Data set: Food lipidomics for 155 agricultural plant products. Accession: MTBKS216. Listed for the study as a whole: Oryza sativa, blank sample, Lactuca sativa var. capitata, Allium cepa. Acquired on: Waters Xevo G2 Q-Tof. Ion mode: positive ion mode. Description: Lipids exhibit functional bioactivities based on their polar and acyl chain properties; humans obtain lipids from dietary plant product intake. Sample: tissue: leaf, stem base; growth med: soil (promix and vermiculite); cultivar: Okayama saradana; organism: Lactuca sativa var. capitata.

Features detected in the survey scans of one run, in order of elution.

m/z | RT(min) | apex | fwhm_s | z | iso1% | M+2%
1063.913 | 9.85 | 4.6e2 | 3 | - | - | -
894.555 | 9.85 | 3.5e2 | 2 | - | - | -
1023.870 | 9.86 | 4.5e2 | 2 | - | - | -
171.148 | 9.86 | 4.2e2 | 2 | - | - | -
129.103 | 9.86 | 3.8e2 | 4 | - | - | -
806.799 | 9.86 | 1.0e3 | 3 | - | - | -
782.566 | 9.86 | 5.6e2 | 3 | - | - | -
849.823 | 9.86 | 4.4e2 | 2 | - | - | -
445.367 | 9.86 | 4.4e2 | 7 | - | - | -
847.824 | 9.86 | 3.6e2 | 2 | - | - | -
873.584 | 9.86 | 3.1e2 | 1 | - | - | -
808.818 | 9.87 | 9.9e2 | 3 | 1 | 55 | -
190.955 | 9.87 | 6.8e2 | 2 | - | - | -
691.505 | 9.87 | 4.5e2 | 3 | - | - | -
833.817 | 9.87 | 3.5e2 | 3 | - | - | -
958.894 | 9.87 | 3.1e2 | 2 | - | - | -
791.804 | 9.87 | 4.4e2 | 3 | - | - | -
183.144 | 9.87 | 2.9e2 | 2 | - | - | -
791.773 | 9.88 | 6.6e2 | 2 | - | - | -
713.493 | 9.88 | 4.8e2 | 2 | - | - | -
832.815 | 9.88 | 7.2e2 | 4 | - | - | -
207.160 | 9.88 | 3.8e2 | 7 | - | - | -
535.428 | 9.88 | 3.1e2 | 3 | - | - | -
688.478 | 9.88 | 3.0e2 | 2 | - | - | -
111.092 | 9.88 | 6.2e2 | 6 | - | - | -
188.958 | 9.89 | 1.1e3 | 3 | - | - | -
397.380 | 9.89 | 9.5e2 | 2 | - | - | -
894.531 | 9.89 | 5.7e2 | 1 | - | - | -
809.821 | 9.89 | 5.6e2 | 1 | - | - | -
895.555 | 9.89 | 3.4e2 | 2 | - | - | -
129.100 | 9.89 | 3.1e2 | 2 | - | - | -
1501.430 | 9.89 | 3.1e2 | 3 | - | - | -
696.461 | 9.89 | 3.1e2 | 2 | - | - | -
280.166 | 9.89 | 2.9e2 | 2 | - | - | -
190.957 | 9.90 | 1.0e3 | 9 | - | - | -
716.521 | 9.90 | 3.6e2 | 2 | - | - | -
712.499 | 9.90 | 5.1e2 | 2 | - | - | -
873.570 | 9.90 | 3.9e2 | 2 | - | - | -
241.200 | 9.90 | 3.3e2 | 2 | - | - | -
391.283 | 9.91 | 1.4e3 | 21 | - | - | -
784.559 | 9.91 | 6.4e2 | 2 | - | - | -
846.803 | 9.91 | 6.1e2 | 2 | 1 | 43 | -
893.545 | 9.91 | 5.7e2 | 3 | - | - | -
537.442 | 9.91 | 4.4e2 | 3 | - | - | -
691.528 | 9.91 | 3.4e2 | 2 | - | - | -
932.863 | 9.91 | 5.5e2 | 3 | 1 | 72 | -
958.860 | 9.91 | 4.3e2 | 3 | - | - | -
690.498 | 9.92 | 1.0e3 | 4 | - | - | -
149.024 | 9.93 | 6.8e2 | 3 | - | - | -
151.125 | 9.93 | 3.6e2 | 2 | - | - | -
1500.417 | 9.93 | 3.2e2 | 3 | 1 | 45 | -
1502.435 | 9.93 | 3.0e2 | 2 | - | - | -
714.505 | 9.93 | 1.0e3 | 6 | - | - | -
537.433 | 9.93 | 4.8e2 | 3 | - | - | -
900.841 | 9.93 | 3.4e2 | 3 | - | - | -
716.504 | 9.93 | 3.3e2 | 3 | - | - | -
901.848 | 9.93 | 3.2e2 | 2 | - | - | -
947.666 | 9.94 | 6.4e2 | 3 | - | - | -
958.892 | 9.94 | 6.8e2 | 5 | - | - | -
712.482 | 9.94 | 1.1e3 | 2 | 1 | 35 | -
899.825 | 9.94 | 4.4e2 | 3 | - | - | -
693.442 | 9.94 | 3.2e2 | 2 | - | - | -
985.888 | 9.95 | 5.0e2 | 3 | - | - | -
688.482 | 9.95 | 4.8e2 | 3 | - | - | -
933.845 | 9.95 | 4.3e2 | 2 | - | - | -
695.471 | 9.95 | 3.6e2 | 5 | - | - | -
114.091 | 9.95 | 3.3e2 | 2 | - | - | -
715.485 | 9.95 | 3.0e2 | 2 | - | - | -
691.509 | 9.95 | 4.7e2 | 6 | - | - | -
932.878 | 9.95 | 3.2e2 | 2 | - | - | -
901.861 | 9.95 | 3.2e2 | 1 | - | - | -
129.101 | 9.95 | 3.0e2 | 2 | - | - | -
985.910 | 9.96 | 4.6e2 | 2 | - | - | -
673.477 | 9.96 | 4.5e2 | 2 | - | - | -
932.862 | 9.96 | 3.9e2 | 3 | - | - | -
170.131 | 9.97 | 9.0e2 | 4 | - | - | -
959.870 | 9.97 | 7.2e2 | 2 | - | - | -
900.855 | 9.97 | 4.3e2 | 4 | - | - | -
170.128 | 9.97 | 1.1e3 | 13 | - | - | -
392.289 | 9.97 | 5.3e2 | 6 | - | - | -
899.846 | 9.97 | 4.5e2 | 6 | - | - | -
712.467 | 9.97 | 3.1e2 | 2 | - | - | -
279.162 | 9.97 | 3.4e2 | 1 | - | - | -
169.132 | 9.98 | 7.1e2 | 8 | - | - | -
125.107 | 9.98 | 3.4e2 | 10 | - | - | -
536.435 | 9.98 | 8.7e2 | 6 | - | - | -
884.863 | 9.98 | 3.4e2 | 2 | - | - | -
714.507 | 9.99 | 7.2e2 | 3 | - | - | -
537.439 | 9.99 | 5.7e2 | 2 | - | - | -
129.109 | 9.99 | 3.8e2 | 2 | - | - | -
758.560 | 9.99 | 3.6e2 | 4 | - | - | -
894.540 | 10.00 | 4.9e2 | 3 | - | - | -
860.833 | 10.00 | 4.6e2 | 6 | - | - | -
782.556 | 10.00 | 4.1e2 | 2 | - | - | -
188.951 | 10.00 | 4.0e2 | 3 | - | - | -
576.507 | 10.00 | 3.9e2 | 2 | - | - | -
714.493 | 10.00 | 1.2e3 | 3 | - | - | -
925.875 | 10.00 | 3.6e2 | 2 | - | - | -
907.538 | 10.00 | 3.2e2 | 5 | - | - | -
690.503 | 10.01 | 1.0e3 | 4 | - | - | -
